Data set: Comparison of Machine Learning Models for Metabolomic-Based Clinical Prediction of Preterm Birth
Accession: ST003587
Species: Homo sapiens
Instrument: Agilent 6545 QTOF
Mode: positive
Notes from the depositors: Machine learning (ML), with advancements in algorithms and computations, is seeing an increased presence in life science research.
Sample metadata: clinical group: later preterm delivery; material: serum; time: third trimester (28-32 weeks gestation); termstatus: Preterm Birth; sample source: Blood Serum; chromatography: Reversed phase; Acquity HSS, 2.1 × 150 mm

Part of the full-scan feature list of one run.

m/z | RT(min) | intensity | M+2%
194.593 | 10.39 | 2.9e3 | -
354.263 | 10.39 | 8.1e2 | -
416.164 | 10.39 | 6.8e2 | -
532.354 | 10.40 | 9.5e2 | -
528.408 | 10.40 | 7.4e2 | -
533.364 | 10.40 | 3.5e3 | -
402.258 | 10.40 | 2.8e3 | -
249.183 | 10.40 | 1.1e3 | -
516.853 | 10.41 | 1.6e3 | -
531.351 | 10.41 | 3.8e3 | -
285.152 | 10.41 | 2.0e3 | -
513.340 | 10.41 | 1.2e3 | -
365.135 | 10.41 | 8.6e2 | -
575.315 | 10.41 | 7.1e2 | -
548.377 | 10.42 | 2.4e3 | -
576.408 | 10.42 | 2.4e3 | -
285.203 | 10.42 | 1.5e3 | -
263.197 | 10.42 | 8.5e2 | -
569.299 | 10.42 | 7.9e2 | -
519.832 | 10.42 | 2.9e3 | -
781.526 | 10.42 | 2.9e3 | 9
636.404 | 10.42 | 1.9e3 | -
546.347 | 10.42 | 1.3e3 | -
633.926 | 10.42 | 7.6e2 | -
484.382 | 10.43 | 9.8e2 | -
290.639 | 10.44 | 9.0e2 | -
508.338 | 10.44 | 8.7e2 | -
612.322 | 10.44 | 7.9e2 | -
140.068 | 10.44 | 1.9e3 | -
629.312 | 10.44 | 7.6e2 | -
606.305 | 10.44 | 7.0e2 | -
393.187 | 10.44 | 6.2e2 | -
104.106 | 10.45 | 2.1e3 | -
440.356 | 10.45 | 8.3e2 | -
623.297 | 10.45 | 7.7e2 | -
247.226 | 10.45 | 7.2e2 | -
308.278 | 10.45 | 6.3e2 | -
336.310 | 10.45 | 9.1e2 | -
517.354 | 10.45 | 8.7e2 | -
331.223 | 10.46 | 1.8e3 | -
502.325 | 10.46 | 1.0e3 | -
260.657 | 10.46 | 7.9e2 | -
289.640 | 10.46 | 1.9e3 | -
533.147 | 10.46 | 1.1e3 | -
317.208 | 10.46 | 6.1e2 | -
636.905 | 10.47 | 1.3e3 | -
483.362 | 10.47 | 8.0e2 | -
480.343 | 10.47 | 2.8e3 | -
545.378 | 10.49 | 9.8e2 | -
482.359 | 10.49 | 3.5e3 | -
611.913 | 10.49 | 7.5e2 | -
504.348 | 10.50 | 3.6e3 | -
459.294 | 10.50 | 3.5e3 | -
476.320 | 10.50 | 3.4e3 | -
315.134 | 10.50 | 2.4e3 | -
367.147 | 10.50 | 6.3e2 | -
441.283 | 10.50 | 6.0e2 | -
418.740 | 10.50 | 6.0e2 | -
161.096 | 10.51 | 2.1e3 | -
249.124 | 10.51 | 1.6e3 | -
199.093 | 10.51 | 1.0e3 | -
203.106 | 10.51 | 8.1e2 | -
486.326 | 10.51 | 7.3e2 | -
575.332 | 10.51 | 2.0e3 | -
277.179 | 10.51 | 9.8e2 | -
503.257 | 10.51 | 8.0e2 | -
497.241 | 10.51 | 7.3e2 | -
614.892 | 10.52 | 1.6e3 | -
57.069 | 10.52 | 6.3e2 | -
495.341 | 10.53 | 9.4e2 | -
498.321 | 10.54 | 9.1e2 | -
614.391 | 10.54 | 2.5e3 | -
547.379 | 10.55 | 1.9e3 | -
494.840 | 10.55 | 1.7e3 | -
737.500 | 10.55 | 3.5e3 | -
380.245 | 10.55 | 9.5e2 | -
472.827 | 10.60 | 1.6e3 | -
592.879 | 10.62 | 2.1e3 | -
473.328 | 10.62 | 8.5e2 | -
589.900 | 10.63 | 9.4e2 | -
140.951 | 10.63 | 6.7e2 | -
480.630 | 10.63 | 6.4e2 | -
927.620 | 10.63 | 6.2e2 | -
592.378 | 10.64 | 3.3e3 | -
317.208 | 10.64 | 1.4e3 | -
142.976 | 10.64 | 1.0e3 | -
476.307 | 10.65 | 9.3e2 | -
236.164 | 10.65 | 2.7e3 | -
399.197 | 10.65 | 1.1e3 | -
335.182 | 10.66 | 3.0e3 | -
421.231 | 10.66 | 2.0e3 | -
277.179 | 10.66 | 2.3e3 | -
157.083 | 10.67 | 8.7e2 | -
178.580 | 10.67 | 1.7e3 | -
464.312 | 10.67 | 1.6e3 | -
199.093 | 10.67 | 8.7e2 | -
335.218 | 10.67 | 8.7e2 | -
262.143 | 10.67 | 7.5e2 | -
101.950 | 10.68 | 1.1e3 | -
570.365 | 10.70 | 3.6e3 | -
283.223 | 10.70 | 1.6e3 | -
687.437 | 10.70 | 7.6e2 | -
567.887 | 10.71 | 1.2e3 | -
694.477 | 10.71 | 9.5e2 | -
687.939 | 10.72 | 6.4e2 | -
327.249 | 10.72 | 1.1e3 | -
693.474 | 10.73 | 2.9e3 | -
570.866 | 10.73 | 2.1e3 | -
371.275 | 10.73 | 9.1e2 | -
503.353 | 10.73 | 6.6e2 | -
450.814 | 10.74 | 1.3e3 | -
91.504 | 10.75 | 2.7e3 | -
453.292 | 10.77 | 4.6e3 | -
454.294 | 10.77 | 7.4e2 | -
883.594 | 10.78 | 8.6e2 | -
354.263 | 10.78 | 1.3e3 | -
451.315 | 10.78 | 6.5e2 | -
665.425 | 10.79 | 1.2e3 | -
335.124 | 10.81 | 1.7e3 | -
281.171 | 10.81 | 1.3e3 | -
548.853 | 10.81 | 2.0e3 | -
508.374 | 10.81 | 1.2e3 | -
367.186 | 10.81 | 1.1e3 | -
546.375 | 10.81 | 7.6e2 | -
567.348 | 10.82 | 1.1e3 | -
548.352 | 10.84 | 3.8e3 | -
545.874 | 10.85 | 1.4e3 | -
295.166 | 10.85 | 7.5e2 | -
69.994 | 10.86 | 2.6e3 | -
409.197 | 10.86 | 2.0e3 | -
431.278 | 10.87 | 2.7e3 | -
643.913 | 10.88 | 1.1e3 | -
428.800 | 10.88 | 8.0e2 | -
649.447 | 10.89 | 1.7e3 | -
314.303 | 10.90 | 9.4e2 | -
354.263 | 10.91 | 2.3e3 | -
431.780 | 10.91 | 1.3e3 | -
839.568 | 10.91 | 1.2e3 | -
319.223 | 10.91 | 9.9e2 | -
140.068 | 10.91 | 9.5e2 | -
518.366 | 10.91 | 8.9e2 | -
640.934 | 10.91 | 6.8e2 | -
567.348 | 10.92 | 1.1e3 | -
524.362 | 10.92 | 7.6e2 | -
343.223 | 10.92 | 7.5e2 | -
490.335 | 10.92 | 7.5e2 | -
309.204 | 10.92 | 7.2e2 | -
643.412 | 10.92 | 1.5e3 | -
517.273 | 10.92 | 1.2e3 | -
341.127 | 10.92 | 6.3e2 | -
245.149 | 10.92 | 6.2e2 | -
339.156 | 10.93 | 3.6e3 | 42
695.396 | 10.93 | 1.4e3 | -
226.951 | 10.93 | 1.3e3 | -
239.131 | 10.93 | 7.8e2 | -
90.976 | 10.93 | 7.2e2 | -
329.207 | 10.93 | 7.1e2 | -
526.338 | 10.94 | 3.0e3 | -
369.127 | 10.94 | 1.8e3 | -
465.244 | 10.94 | 6.8e2 | -
280.160 | 10.94 | 1.4e3 | -
298.130 | 10.94 | 6.9e2 | -
363.110 | 10.94 | 6.2e2 | -
523.861 | 10.96 | 1.2e3 | -
526.840 | 10.97 | 1.8e3 | -
409.197 | 10.97 | 1.7e3 | -
411.092 | 10.97 | 1.6e3 | -
124.964 | 10.97 | 7.2e2 | -
205.086 | 10.97 | 6.7e2 | -
527.341 | 10.98 | 6.9e2 | -
618.920 | 11.00 | 7.5e2 | -
621.399 | 11.00 | 1.7e3 | -
591.405 | 11.02 | 8.4e2 | -
795.541 | 11.03 | 1.1e3 | -
409.767 | 11.03 | 6.9e2 | -
354.262 | 11.04 | 2.5e3 | -
309.205 | 11.04 | 8.9e2 | -
504.827 | 11.04 | 1.8e3 | -
501.848 | 11.04 | 1.2e3 | -
353.207 | 11.04 | 1.0e3 | -
547.379 | 11.05 | 1.2e3 | -
409.265 | 11.05 | 1.7e3 | -
505.329 | 11.06 | 6.8e2 | -
70.991 | 11.07 | 1.2e3 | -
605.421 | 11.07 | 8.8e2 | -
504.326 | 11.09 | 3.2e3 | -
599.385 | 11.09 | 2.0e3 | -
503.353 | 11.09 | 1.8e3 | -
331.222 | 11.09 | 9.5e2 | -
327.228 | 11.10 | 2.4e3 | -
459.327 | 11.10 | 2.5e3 | -
599.887 | 11.11 | 1.1e3 | -
596.908 | 11.11 | 6.6e2 | -
415.302 | 11.12 | 3.6e3 | -
186.583 | 11.13 | 7.0e2 | -
371.275 | 11.14 | 4.7e3 | -
751.515 | 11.20 | 1.2e3 | -
479.835 | 11.20 | 9.0e2 | -
482.313 | 11.21 | 2.9e3 | -
361.176 | 11.21 | 1.5e3 | -
297.239 | 11.21 | 9.5e2 | -
228.232 | 11.21 | 8.4e2 | -
577.372 | 11.23 | 2.0e3 | -
574.894 | 11.23 | 7.6e2 | -
581.364 | 11.24 | 8.4e2 | -
672.432 | 11.26 | 6.7e2 | -
577.874 | 11.27 | 1.2e3 | -
349.176 | 11.29 | 1.2e3 | -
391.186 | 11.29 | 7.6e2 | -
385.168 | 11.32 | 6.1e2 | -
439.187 | 11.33 | 1.3e3 | 38
211.111 | 11.33 | 6.0e2 | -
509.306 | 11.34 | 1.3e3 | -
555.861 | 11.34 | 1.2e3 | -
321.239 | 11.35 | 1.1e3 | -
460.299 | 11.35 | 1.8e3 | -
361.176 | 11.36 | 1.4e3 | -
552.881 | 11.37 | 7.9e2 | -
457.822 | 11.37 | 6.1e2 | -
505.347 | 11.37 | 6.5e2 | -
650.420 | 11.39 | 8.0e2 | -
693.473 | 11.39 | 6.2e2 | -
707.489 | 11.40 | 6.9e2 | -
555.359 | 11.41 | 1.7e3 | -
649.447 | 11.42 | 9.3e2 | -
605.421 | 11.45 | 1.4e3 | -
313.213 | 11.45 | 2.7e3 | -
524.369 | 11.46 | 1.0e3 | -
479.259 | 11.46 | 8.2e2 | -
327.228 | 11.46 | 1.9e3 | -
723.427 | 11.48 | 6.1e2 | -
556.440 | 11.50 | 6.2e2 | -
561.395 | 11.50 | 1.7e3 | -
533.346 | 11.50 | 1.7e3 | -
628.406 | 11.50 | 8.9e2 | -
530.868 | 11.51 | 6.2e2 | -
517.369 | 11.51 | 1.7e3 | -
325.213 | 11.51 | 8.4e2 | -
353.172 | 11.52 | 8.0e2 | -
512.413 | 11.52 | 6.0e2 | -
743.395 | 11.52 | 8.6e2 | -
315.228 | 11.52 | 6.0e2 | -
628.908 | 11.53 | 6.0e2 | -
473.343 | 11.54 | 1.4e3 | -
201.975 | 11.54 | 1.2e3 | -
438.286 | 11.54 | 1.0e3 | -
233.190 | 11.55 | 6.6e2 | -
429.317 | 11.58 | 9.8e2 | -
606.393 | 11.61 | 9.1e2 | -
325.199 | 11.62 | 6.2e2 | -
512.502 | 11.63 | 2.0e3 | -
511.333 | 11.65 | 1.3e3 | -
508.856 | 11.66 | 6.2e2 | -
311.218 | 11.71 | 9.0e2 | -
493.275 | 11.73 | 8.6e2 | -
584.380 | 11.75 | 6.9e2 | -
297.239 | 11.77 | 2.0e3 | -
341.265 | 11.77 | 8.4e2 | -
385.291 | 11.77 | 7.0e2 | -
315.228 | 11.78 | 1.4e3 | -
199.169 | 11.79 | 2.5e3 | -
111.116 | 11.79 | 1.9e3 | -
332.278 | 11.79 | 1.8e3 | -
481.348 | 11.79 | 7.7e2 | -
507.363 | 11.79 | 6.9e2 | -
371.172 | 11.79 | 6.0e2 | -
549.337 | 11.80 | 1.6e3 | -
489.320 | 11.81 | 8.8e2 | -
313.234 | 11.84 | 1.6e3 | -
359.150 | 11.84 | 1.3e3 | 43
465.354 | 11.84 | 1.1e3 | -
303.230 | 11.84 | 9.0e2 | -
336.310 | 11.84 | 9.5e2 | -
103.955 | 11.87 | 2.0e3 | -
562.367 | 11.91 | 7.3e2 | -
335.150 | 11.93 | 3.4e3 | 32
279.231 | 11.93 | 9.7e2 | -
347.194 | 11.93 | 8.2e2 | -
317.205 | 11.93 | 8.0e2 | -
105.953 | 11.94 | 8.8e2 | -
475.301 | 11.94 | 7.2e2 | -
473.286 | 11.95 | 8.4e2 | -
496.361 | 11.95 | 6.3e2 | -
123.091 | 11.95 | 1.2e3 | -
466.533 | 11.96 | 1.2e3 | -
467.371 | 11.98 | 6.2e2 | -
663.463 | 12.00 | 7.1e2 | -
311.254 | 12.01 | 1.6e3 | -
355.280 | 12.01 | 1.2e3 | -
512.429 | 12.03 | 1.2e3 | -
540.533 | 12.04 | 3.0e3 | -
511.335 | 12.04 | 1.3e3 | -
619.437 | 12.04 | 1.0e3 | -
751.458 | 12.04 | 6.8e2 | -
475.301 | 12.04 | 2.7e3 | -
509.380 | 12.04 | 2.5e3 | -
498.377 | 12.04 | 8.7e2 | -
485.321 | 12.04 | 6.9e2 | -
460.362 | 12.05 | 2.4e3 | -
531.364 | 12.05 | 1.4e3 | -
491.368 | 12.05 | 1.3e3 | -
326.161 | 12.05 | 1.2e3 | -
463.337 | 12.05 | 1.0e3 | -
140.068 | 12.05 | 1.0e3 | -
513.351 | 12.05 | 7.9e2 | -
603.312 | 12.05 | 7.1e2 | -
497.282 | 12.05 | 7.0e2 | -
432.329 | 12.05 | 6.3e2 | -
459.267 | 12.05 | 4.0e3 | -
533.379 | 12.05 | 1.8e3 | -
90.976 | 12.05 | 1.4e3 | -
421.109 | 12.05 | 1.0e3 | -
477.353 | 12.05 | 6.5e2 | -
394.149 | 12.05 | 6.0e2 | -
226.951 | 12.06 | 2.8e3 | -
575.410 | 12.06 | 1.4e3 | -
487.338 | 12.06 | 1.3e3 | -
537.339 | 12.07 | 1.2e3 | -
485.111 | 12.07 | 2.5e3 | 24
507.363 | 12.07 | 1.2e3 | -
461.322 | 12.07 | 1.0e3 | -
557.378 | 12.07 | 7.0e2 | -
508.186 | 12.09 | 6.1e2 | -
531.381 | 12.09 | 1.7e3 | -
475.336 | 12.09 | 1.3e3 | -
507.292 | 12.10 | 1.1e3 | -
487.357 | 12.11 | 1.3e3 | -
443.332 | 12.14 | 1.3e3 | -
124.087 | 12.14 | 1.2e3 | -
146.980 | 12.15 | 3.4e3 | -
399.306 | 12.16 | 6.1e2 | -
118.122 | 12.19 | 9.3e2 | -
460.268 | 12.20 | 1.2e3 | -
329.246 | 12.21 | 2.9e3 | -
373.210 | 12.24 | 3.1e3 | -
509.379 | 12.25 | 2.0e3 | -
586.429 | 12.25 | 7.0e2 | -
475.337 | 12.25 | 6.4e2 | -
563.354 | 12.25 | 2.6e3 | -
585.336 | 12.25 | 7.0e2 | -
531.362 | 12.25 | 6.9e2 | -
441.198 | 12.26 | 9.5e2 | -
313.146 | 12.26 | 9.1e2 | -
311.150 | 12.27 | 2.4e3 | -
461.322 | 12.27 | 7.9e2 | -
535.395 | 12.28 | 1.7e3 | -
481.349 | 12.28 | 6.6e2 | -
379.137 | 12.29 | 8.6e2 | -
467.274 | 12.32 | 1.5e3 | -
490.351 | 12.32 | 4.9e3 | -
100.956 | 12.32 | 1.0e3 | -
99.969 | 12.33 | 1.1e3 | -
809.500 | 12.35 | 9.9e2 | -
520.579 | 12.35 | 8.7e2 | -
111.020 | 12.35 | 6.9e2 | -
487.337 | 12.36 | 1.0e3 | -
349.210 | 12.37 | 2.3e3 | -
417.197 | 12.37 | 1.2e3 | -
515.368 | 12.37 | 9.0e2 | -
365.160 | 12.37 | 8.5e2 | -
485.321 | 12.37 | 6.6e2 | -
541.384 | 12.37 | 6.1e2 | -
305.246 | 12.37 | 4.5e3 | -
557.378 | 12.37 | 1.0e3 | -
508.579 | 12.37 | 7.6e2 | -
511.335 | 12.37 | 6.5e2 | -
140.068 | 12.38 | 1.7e3 | -
513.352 | 12.38 | 7.1e2 | -
429.153 | 12.39 | 9.2e2 | -
535.395 | 12.42 | 2.8e3 | -
186.980 | 12.43 | 1.5e3 | -
381.203 | 12.44 | 1.1e3 | -
139.987 | 12.44 | 7.8e2 | -
637.304 | 12.45 | 1.1e3 | -
115.964 | 12.45 | 7.1e2 | -
654.329 | 12.45 | 6.6e2 | -
98.961 | 12.45 | 2.5e3 | -
143.959 | 12.45 | 2.4e3 | -
140.995 | 12.45 | 8.0e2 | -
126.967 | 12.45 | 6.1e2 | -
548.393 | 12.47 | 1.2e3 | -
451.301 | 12.48 | 8.4e2 | -
568.564 | 12.48 | 8.1e2 | -
727.273 | 12.48 | 4.9e3 | -
525.317 | 12.48 | 2.6e3 | -
343.220 | 12.49 | 1.3e3 | -
529.345 | 12.49 | 1.0e3 | -
581.376 | 12.49 | 9.7e2 | -
559.395 | 12.50 | 4.1e3 | -
507.364 | 12.50 | 1.8e3 | -
533.379 | 12.50 | 1.3e3 | -
633.468 | 12.50 | 1.3e3 | -
507.302 | 12.50 | 8.1e2 | -
563.424 | 12.50 | 8.0e2 | -
707.375 | 12.50 | 8.0e2 | -
512.338 | 12.50 | 6.4e2 | -
303.153 | 12.50 | 2.5e3 | -
405.153 | 12.50 | 1.6e3 | -
491.369 | 12.50 | 1.5e3 | -
515.368 | 12.50 | 1.5e3 | -
